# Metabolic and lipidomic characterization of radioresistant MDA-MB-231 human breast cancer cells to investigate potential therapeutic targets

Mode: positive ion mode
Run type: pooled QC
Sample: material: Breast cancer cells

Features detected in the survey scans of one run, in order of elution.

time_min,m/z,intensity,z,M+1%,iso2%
1.86,704.5,2.5e4,-,-,-
1.86,1036.3,2.2e4,-,-,-
1.86,1015.5,2.1e4,-,-,-
1.86,789.5,3.1e4,-,-,-
1.86,612.9,2.6e4,-,-,-
1.86,818.1,2.0e4,-,-,-
1.86,834.6,2.0e4,-,-,-
1.86,730.7,1.8e4,-,-,-
1.86,629.1,1.8e4,-,-,-
1.86,814.1,1.7e4,-,-,-
1.86,718.5,2.8e4,1,48,-
1.86,706.3,1.9e4,-,-,-
1.86,532.2,3.4e4,-,-,-
1.86,576.6,3.0e4,-,-,-
1.86,625.2,2.9e4,-,-,-
1.86,776.4,2.5e4,-,-,-
1.86,1033.4,2.4e4,-,-,-
1.86,616.9,2.3e4,-,-,-
1.86,564.5,1.9e4,-,-,-
1.87,762.4,3.5e4,1,48,-
1.87,895.8,2.6e4,-,-,-
1.87,615.4,2.1e4,-,-,-
1.87,796.4,2.0e4,-,-,-
1.87,780.5,1.8e4,-,-,-
1.87,733.3,3.5e4,-,-,-
1.87,610.0,3.1e4,-,-,-
1.87,684.0,2.3e4,-,-,-
1.87,595.7,2.3e4,-,-,-
1.87,806.9,1.9e4,-,-,-
1.87,1014.9,1.8e4,-,-,-
1.87,734.5,2.9e4,-,-,-
1.87,616.4,2.1e4,-,-,-
1.87,591.7,1.9e4,-,-,-
1.87,808.9,2.7e4,-,-,-
1.87,986.5,2.4e4,-,-,-
1.87,686.3,1.9e4,-,-,-
1.87,575.7,1.8e4,-,-,-
1.87,773.4,1.8e4,-,-,-
1.88,746.6,3.6e4,-,-,-
1.88,617.1,2.9e4,-,-,-
1.88,704.3,1.9e4,-,-,-
1.88,614.1,1.8e4,-,-,-
1.88,809.5,1.8e4,-,-,-
1.88,1037.4,2.2e4,-,-,-
1.88,575.3,1.9e4,-,-,-
1.88,645.0,1.9e4,-,-,-
1.88,758.0,2.8e4,-,-,-
1.88,735.7,1.8e4,-,-,-
1.88,521.7,1.8e4,-,-,-
1.88,782.6,2.9e4,-,-,-
1.88,564.0,2.2e4,-,-,-
1.88,730.5,1.8e4,-,-,-
1.89,532.0,2.5e4,-,-,-
1.89,762.7,2.3e4,-,-,-
1.89,814.4,2.2e4,-,-,-
1.89,824.3,2.1e4,-,-,-
1.89,631.1,2.1e4,-,-,-
1.89,840.7,1.8e4,-,-,-
1.89,590.4,1.8e4,-,-,-
1.89,509.1,1.7e4,-,-,-
1.89,1008.7,2.1e4,-,-,-
1.89,719.4,1.7e4,-,-,-
1.89,1168.4,2.3e4,-,-,-
1.89,775.3,2.1e4,-,-,-
1.89,677.1,2.1e4,-,-,-
1.90,784.4,3.1e4,-,-,-
1.90,671.1,2.1e4,-,-,-
1.90,790.2,2.1e4,-,-,-
1.90,641.2,1.9e4,-,-,-
1.90,585.2,1.8e4,-,-,-
1.90,642.4,1.7e4,-,-,-
1.90,774.0,1.7e4,-,-,-
1.90,1009.2,3.5e4,-,-,-
1.90,944.1,2.5e4,-,-,-
1.90,591.0,2.3e4,-,-,-
1.90,1036.5,2.2e4,-,-,-
1.90,836.1,1.9e4,-,-,-
1.90,825.4,1.8e4,-,-,-
1.90,612.3,2.3e4,-,-,-
1.90,808.6,1.8e4,-,-,-
1.90,601.0,2.2e4,1,51,-
1.90,608.9,3.2e4,-,-,-
1.90,578.4,2.7e4,-,-,-
1.90,816.6,2.7e4,-,-,-
1.91,1035.7,2.6e4,-,-,-
1.91,577.6,2.2e4,-,-,-
1.91,704.2,2.1e4,-,-,-
1.91,775.6,2.0e4,-,-,-
1.91,508.6,3.2e4,1,38,-
1.91,593.0,3.0e4,-,-,-
1.91,746.6,2.6e4,-,-,-
1.91,704.6,2.0e4,-,-,-
1.91,896.6,1.8e4,-,-,-
1.91,646.9,1.8e4,-,-,-
1.91,836.0,1.8e4,-,-,-
1.91,804.9,3.1e4,-,-,-
1.91,832.9,2.6e4,-,-,-
1.91,790.4,2.0e4,-,-,-
1.91,766.3,1.7e4,-,-,-
1.91,718.7,2.8e4,-,-,-
1.91,537.4,1.8e4,-,-,-
1.91,599.2,1.8e4,-,-,-
1.91,1034.9,1.8e4,-,-,-
1.91,1013.7,3.6e4,-,-,-
1.91,823.0,2.8e4,-,-,-
1.92,721.4,2.1e4,-,-,-
1.92,783.1,2.1e4,-,-,-
1.92,734.9,1.9e4,-,-,-
1.92,504.7,1.8e4,-,-,-
1.92,1015.6,2.1e4,-,-,-
1.92,1059.3,1.8e4,-,-,-
1.92,612.6,2.1e4,-,-,-
1.92,703.9,2.0e4,-,-,-
1.92,768.8,1.8e4,-,-,-
1.92,591.8,2.2e4,-,-,-
1.92,579.7,2.1e4,-,-,-
1.92,613.7,1.7e4,-,-,-
1.92,615.5,1.8e4,-,-,-
1.93,762.8,2.7e4,-,-,-
1.93,706.5,1.9e4,-,-,-
1.93,1027.6,1.8e4,-,-,-
1.93,762.6,2.7e4,-,-,-
1.93,1035.9,2.2e4,-,-,-
1.93,1008.3,1.8e4,-,-,-
1.93,894.8,1.9e4,-,-,-
1.93,1168.3,2.2e4,-,-,-
1.93,613.1,2.2e4,-,-,-
1.93,509.0,2.2e4,-,-,-
1.93,597.8,1.8e4,-,-,-
1.94,985.9,2.0e4,-,-,-
1.94,1041.6,1.9e4,-,-,-
1.94,811.9,1.9e4,-,-,-
1.94,748.3,1.8e4,-,-,-
1.94,1015.8,1.8e4,-,-,-
1.94,692.4,1.7e4,-,-,-
1.94,599.4,2.2e4,-,-,-
1.94,835.0,1.9e4,-,-,-
1.94,704.0,1.8e4,-,-,-
1.94,721.6,2.5e4,-,-,-
1.94,684.3,2.2e4,-,-,-
1.94,606.7,1.9e4,-,-,-
1.94,606.7,1.8e4,-,-,-
1.94,1130.3,1.8e4,-,-,-
1.94,687.6,1.8e4,-,-,-
1.94,625.0,2.1e4,-,-,-
1.94,730.6,2.0e4,-,-,-
1.94,576.0,1.9e4,-,-,-
1.94,590.5,1.8e4,-,-,-
1.95,1009.8,2.7e4,-,-,-
1.95,1015.2,2.1e4,-,-,-
1.95,792.6,2.0e4,1,78,-
1.95,825.6,2.0e4,1,75,-
1.95,703.5,2.3e4,-,-,-
1.95,625.3,2.2e4,-,-,-
1.95,824.1,2.2e4,-,-,-
1.95,1040.9,2.0e4,1,62,-
1.95,532.3,3.3e4,-,-,-
1.95,824.6,2.1e4,1,72,-
1.95,615.8,1.9e4,-,-,-
1.95,759.1,3.4e4,-,-,-
1.95,1014.6,2.8e4,-,-,-
1.95,611.6,2.4e4,-,-,-
1.95,1168.5,2.3e4,-,-,-
1.95,791.3,1.9e4,-,-,-
1.95,809.1,1.9e4,-,-,-
1.95,537.2,1.9e4,-,-,-
1.95,945.0,1.8e4,-,-,-
1.95,794.8,1.8e4,-,-,-
1.95,580.7,1.8e4,-,-,-
1.96,823.5,2.6e4,-,-,-
1.96,896.7,2.0e4,-,-,-
1.96,986.7,1.9e4,-,-,-
1.96,616.6,1.8e4,-,-,-
1.96,778.3,1.8e4,-,-,-
1.96,815.8,2.2e4,-,-,-
1.96,677.0,2.0e4,-,-,-
1.96,718.7,1.9e4,-,-,-
1.96,746.5,3.0e4,-,-,-
1.96,768.7,1.9e4,-,-,-
1.96,670.5,1.9e4,-,-,-
1.96,734.1,1.9e4,-,-,-
1.96,1044.7,1.8e4,-,-,-
1.96,791.5,1.7e4,-,-,-
1.97,818.4,3.7e4,-,-,-
1.97,985.0,1.8e4,-,-,-
1.97,820.9,2.9e4,-,-,-
1.97,846.5,2.0e4,-,-,-
1.97,706.3,1.9e4,-,-,-
1.97,783.3,1.8e4,-,-,-
1.98,797.0,2.0e4,-,-,-
1.98,684.3,1.9e4,-,-,-
1.98,721.7,1.8e4,-,-,-
1.98,597.0,2.0e4,-,-,-
1.98,596.3,2.0e4,-,-,-
1.98,824.0,1.7e4,-,-,-
1.98,826.4,1.8e4,-,-,-
1.98,1035.9,2.3e4,-,-,-
1.98,704.6,1.8e4,-,-,-
1.98,1069.4,2.0e4,-,-,-
1.99,847.0,1.8e4,-,-,-
